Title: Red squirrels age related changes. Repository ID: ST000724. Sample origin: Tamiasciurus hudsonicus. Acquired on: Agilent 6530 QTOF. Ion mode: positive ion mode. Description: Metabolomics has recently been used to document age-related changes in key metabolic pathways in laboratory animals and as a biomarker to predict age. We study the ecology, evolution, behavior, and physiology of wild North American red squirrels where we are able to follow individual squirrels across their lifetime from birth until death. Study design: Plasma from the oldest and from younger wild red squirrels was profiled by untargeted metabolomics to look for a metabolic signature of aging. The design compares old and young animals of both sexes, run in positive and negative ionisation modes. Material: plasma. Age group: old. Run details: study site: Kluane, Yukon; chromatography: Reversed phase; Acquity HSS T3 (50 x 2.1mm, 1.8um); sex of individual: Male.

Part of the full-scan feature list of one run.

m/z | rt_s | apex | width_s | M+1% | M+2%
476.278 | 1314 | 8.7e4 | 3 | 25 | -
301.217 | 1315 | 4.1e4 | 4 | 21 | -
697.433 | 1315 | 2.2e4 | 3 | 42 | 30
401.199 | 1315 | 4.8e5 | 3 | 20 | 7
379.217 | 1315 | 2.4e5 | 3 | - | -
779.406 | 1315 | 1.5e5 | 3 | 41 | 20
396.242 | 1315 | 8.2e4 | 3 | 22 | -
380.225 | 1315 | 4.8e4 | 3 | 38 | -
417.166 | 1315 | 2.2e4 | 4 | 21 | -
373.236 | 1317 | 6.8e4 | 4 | 23 | -
431.316 | 1318 | 3.3e4 | 3 | 30 | -
542.324 | 1320 | 4.6e5 | 4 | 28 | -
279.648 | 1320 | 8.5e4 | 4 | 29 | -
539.314 | 1320 | 3.5e4 | 3 | 67 | -
520.342 | 1321 | 1.6e6 | 3 | 31 | 5
544.341 | 1322 | 5.2e5 | 3 | 29 | 6
482.326 | 1322 | 1.4e5 | 3 | 25 | 5
478.294 | 1322 | 1.4e5 | 4 | 25 | 5
566.323 | 1322 | 1.2e5 | 4 | 29 | -
504.307 | 1322 | 4.2e4 | 4 | 29 | 8
341.211 | 1322 | 2.8e4 | 4 | - | -
500.277 | 1322 | 2.5e4 | 4 | 29 | -
568.339 | 1323 | 4.5e4 | 3 | 31 | 8
291.647 | 1323 | 2.7e4 | 4 | 32 | -
641.404 | 1323 | 6.4e4 | 3 | 39 | 10
502.294 | 1324 | 8.7e4 | 3 | 29 | -
385.292 | 1324 | 2.0e4 | 5 | 25 | -
524.277 | 1324 | 2.0e4 | 3 | - | -
323.222 | 1325 | 2.3e4 | 2 | 22 | 11
143.959 | 1325 | 2.3e4 | 15 | - | -
416.374 | 1325 | 2.0e4 | 3 | - | -
321.241 | 1326 | 1.3e5 | 2 | 19 | -
337.236 | 1326 | 1.2e5 | 3 | 18 | -
429.320 | 1326 | 8.6e4 | 4 | 24 | -
297.243 | 1326 | 2.1e4 | 3 | 23 | -
311.258 | 1326 | 2.0e4 | 3 | 23 | -
473.346 | 1326 | 9.1e4 | 4 | 27 | 6
517.372 | 1326 | 4.5e4 | 4 | - | -
281.247 | 1326 | 2.6e4 | 3 | 21 | -
468.391 | 1326 | 2.2e4 | 4 | 29 | -
279.647 | 1327 | 8.6e4 | 3 | 31 | -
542.323 | 1327 | 5.5e5 | 5 | 28 | -
539.312 | 1327 | 6.1e4 | 3 | 62 | -
798.977 | 1327 | 3.0e4 | 3 | 91 | -
548.300 | 1327 | 2.1e4 | 3 | 58 | -
520.341 | 1328 | 3.2e6 | 5 | 30 | 6
544.341 | 1329 | 8.9e5 | 4 | 31 | -
997.625 | 1330 | 1.0e5 | 3 | 53 | -
568.339 | 1330 | 6.5e4 | 4 | 34 | -
478.294 | 1330 | 3.2e5 | 4 | 25 | 4
566.322 | 1330 | 9.0e4 | 7 | 31 | -
502.295 | 1331 | 1.7e5 | 3 | 28 | 5
500.276 | 1331 | 4.0e4 | 4 | 29 | -
526.294 | 1331 | 2.8e4 | 3 | - | -
973.627 | 1331 | 2.6e4 | 3 | 56 | 17
496.341 | 1331 | 1.0e6 | 4 | 27 | 5
991.674 | 1331 | 1.1e5 | 2 | 54 | 15
524.280 | 1331 | 2.8e4 | 3 | 27 | -
527.307 | 1331 | 2.1e4 | 4 | 40 | -
518.323 | 1332 | 1.8e5 | 4 | 26 | -
267.648 | 1332 | 2.9e4 | 4 | 30 | -
508.340 | 1333 | 5.1e4 | 5 | 29 | -
415.213 | 1333 | 4.2e4 | 3 | 22 | -
530.325 | 1333 | 2.0e4 | 2 | - | -
323.256 | 1334 | 2.3e4 | 7 | 24 | -
546.357 | 1335 | 1.0e5 | 4 | 29 | -
125.986 | 1335 | 5.5e4 | 6 | 5 | -
331.226 | 1335 | 4.5e4 | 3 | 22 | -
875.479 | 1335 | 3.2e4 | 3 | 50 | 18
143.959 | 1335 | 2.4e4 | 6 | - | -
321.241 | 1336 | 1.8e5 | 3 | 19 | -
387.252 | 1336 | 1.3e5 | 3 | 23 | 4
365.270 | 1336 | 3.4e4 | 3 | 27 | -
347.259 | 1336 | 2.5e4 | 3 | - | -
84.960 | 1336 | 2.4e4 | 6 | - | -
363.253 | 1336 | 4.5e4 | 2 | 20 | -
281.247 | 1336 | 3.2e4 | 2 | 19 | -
311.224 | 1336 | 2.5e4 | 2 | - | -
299.259 | 1336 | 2.5e4 | 4 | 23 | -
570.355 | 1337 | 2.7e4 | 3 | 36 | 8
518.323 | 1337 | 5.9e5 | 6 | 27 | -
515.313 | 1337 | 7.2e4 | 5 | 57 | -
267.648 | 1337 | 6.7e4 | 3 | 30 | -
762.977 | 1338 | 3.7e4 | 4 | 80 | -
496.341 | 1338 | 3.5e6 | 5 | 29 | 5
991.672 | 1338 | 2.4e6 | 4 | 57 | 19
949.624 | 1339 | 2.5e4 | 3 | 51 | 18
522.357 | 1340 | 2.7e5 | 3 | 29 | -
454.294 | 1340 | 5.6e4 | 3 | 25 | 5
480.310 | 1341 | 3.6e4 | 3 | 24 | -
546.357 | 1341 | 6.5e5 | 4 | 31 | 6
540.321 | 1341 | 2.2e4 | 3 | 62 | -
568.339 | 1342 | 2.1e5 | 4 | 30 | -
292.655 | 1342 | 3.3e4 | 4 | 35 | -
504.312 | 1342 | 4.1e4 | 3 | 32 | -
594.375 | 1342 | 3.0e4 | 3 | 35 | 12
570.356 | 1343 | 1.5e5 | 3 | 34 | 7
592.338 | 1343 | 6.9e4 | 3 | 33 | -
125.986 | 1343 | 4.3e4 | 4 | - | -
143.959 | 1343 | 2.3e4 | 5 | - | -
184.986 | 1343 | 2.0e4 | 5 | 9 | 39
529.350 | 1344 | 9.6e4 | 3 | 34 | -
528.319 | 1344 | 3.7e4 | 2 | - | -
506.360 | 1344 | 2.6e4 | 3 | 32 | -
457.367 | 1344 | 2.5e4 | 3 | 34 | -
429.317 | 1344 | 2.1e4 | 3 | 25 | -
471.348 | 1344 | 9.0e4 | 3 | 34 | 21
280.655 | 1345 | 5.7e4 | 7 | 30 | -
541.328 | 1345 | 5.1e4 | 5 | 57 | -
522.357 | 1346 | 3.0e6 | 5 | 31 | 6
802.001 | 1346 | 2.4e4 | 4 | 87 | -
550.314 | 1346 | 2.3e4 | 4 | 61 | -
480.310 | 1347 | 2.8e5 | 3 | 24 | 4
502.292 | 1347 | 4.8e4 | 3 | 24 | -
544.339 | 1348 | 5.8e5 | 7 | 28 | -
455.353 | 1348 | 5.7e4 | 3 | 32 | -
513.356 | 1349 | 1.3e5 | 3 | 32 | 7
518.323 | 1349 | 2.3e4 | 8 | 28 | -
367.190 | 1350 | 3.3e4 | 3 | 24 | 41
572.371 | 1350 | 5.8e4 | 3 | 32 | 7
594.353 | 1350 | 4.4e4 | 3 | 35 | 11
510.357 | 1351 | 6.6e5 | 3 | 27 | 5
532.339 | 1351 | 4.2e5 | 3 | 28 | 5
377.267 | 1351 | 3.6e5 | 3 | 21 | 4
355.284 | 1351 | 6.0e4 | 3 | - | -
365.266 | 1351 | 3.6e4 | 3 | 22 | -
274.655 | 1351 | 3.2e4 | 3 | 30 | -
125.986 | 1353 | 4.1e4 | 13 | 5 | -
143.959 | 1353 | 2.7e4 | 14 | - | -
184.986 | 1353 | 2.3e4 | 14 | - | -
482.362 | 1353 | 1.1e5 | 3 | 28 | 4
504.343 | 1353 | 6.6e4 | 4 | 26 | -
699.444 | 1353 | 3.4e4 | 3 | 48 | -
293.664 | 1353 | 2.6e4 | 3 | 32 | -
548.372 | 1354 | 3.7e5 | 3 | 30 | 6
570.355 | 1354 | 2.8e5 | 3 | 30 | -
333.241 | 1354 | 2.2e4 | 4 | 22 | -
279.233 | 1355 | 1.9e5 | 3 | 18 | 3
335.152 | 1355 | 5.8e4 | 3 | 20 | 38
317.180 | 1355 | 5.2e4 | 3 | - | -
261.222 | 1355 | 2.6e4 | 3 | 19 | -
595.402 | 1355 | 2.2e4 | 3 | 40 | -
420.775 | 1356 | 3.2e4 | 3 | 53 | -
524.373 | 1356 | 1.2e6 | 4 | 29 | 5
543.343 | 1356 | 2.8e4 | 3 | 62 | -
536.371 | 1357 | 2.7e4 | 7 | 32 | 12
482.329 | 1357 | 4.3e4 | 3 | - | -
650.439 | 1357 | 2.3e4 | 4 | 36 | 21
704.447 | 1358 | 2.5e4 | 4 | 39 | 24
437.306 | 1358 | 2.2e4 | 2 | 33 | -
352.180 | 1358 | 2.2e4 | 3 | 21 | 46
415.321 | 1358 | 2.2e4 | 3 | 31 | -
475.339 | 1358 | 2.1e4 | 7 | 29 | 13
508.377 | 1358 | 1.6e5 | 3 | 28 | 6
530.359 | 1358 | 1.1e5 | 3 | 33 | 8
399.194 | 1359 | 1.2e5 | 2 | 22 | -
441.297 | 1359 | 6.1e4 | 2 | - | -
699.408 | 1359 | 4.4e4 | 2 | 47 | 15
353.267 | 1359 | 4.2e4 | 3 | - | -
172.115 | 1359 | 3.8e4 | 2 | - | -
303.232 | 1360 | 7.2e4 | 4 | - | -
281.663 | 1360 | 5.0e4 | 5 | 31 | -
805.024 | 1361 | 2.6e4 | 5 | 93 | -
524.373 | 1362 | 2.8e6 | 5 | 31 | 6
482.325 | 1363 | 1.0e5 | 4 | 24 | 4
483.328 | 1363 | 2.6e4 | 4 | 18 | -
552.331 | 1363 | 2.4e4 | 4 | 62 | -
543.344 | 1363 | 5.6e4 | 6 | 63 | -
622.409 | 1363 | 2.1e4 | 4 | - | -
305.248 | 1364 | 4.5e4 | 3 | 22 | -
273.258 | 1364 | 4.4e4 | 3 | 21 | -
421.783 | 1364 | 2.0e4 | 4 | 52 | -
546.355 | 1365 | 2.2e6 | 3 | 31 | 5
357.300 | 1365 | 4.9e4 | 3 | 23 | -
339.289 | 1365 | 2.5e4 | 3 | 23 | -
379.283 | 1365 | 6.8e5 | 3 | 22 | 3
572.371 | 1366 | 6.9e5 | 3 | 31 | 8
550.389 | 1366 | 4.1e5 | 2 | 30 | 7
289.253 | 1366 | 3.6e4 | 3 | 22 | -
281.248 | 1366 | 3.1e4 | 4 | 22 | -
508.348 | 1366 | 2.5e4 | 3 | - | -
518.329 | 1366 | 2.4e4 | 2 | - | -
718.443 | 1366 | 2.2e4 | 3 | 40 | 34
672.421 | 1366 | 3.5e4 | 3 | 39 | -
670.408 | 1366 | 3.1e4 | 3 | 39 | -
337.169 | 1367 | 7.7e4 | 5 | 21 | 37
319.195 | 1367 | 5.9e4 | 5 | 21 | -
599.436 | 1367 | 3.4e4 | 4 | 53 | 17
560.370 | 1367 | 1.4e5 | 4 | 29 | 6
273.258 | 1369 | 6.9e4 | 3 | 21 | -
508.376 | 1369 | 3.1e4 | 3 | 34 | -
393.299 | 1369 | 2.8e4 | 3 | 24 | -
466.331 | 1370 | 6.7e4 | 3 | - | -
713.427 | 1370 | 5.6e4 | 3 | 47 | 12
84.960 | 1370 | 2.2e4 | 5 | - | -
538.388 | 1371 | 1.4e5 | 6 | 30 | -
125.986 | 1371 | 4.9e4 | 6 | 6 | -
143.959 | 1371 | 3.9e4 | 5 | - | -
184.985 | 1371 | 3.3e4 | 5 | 7 | 40
532.376 | 1373 | 3.9e5 | 2 | 29 | 5
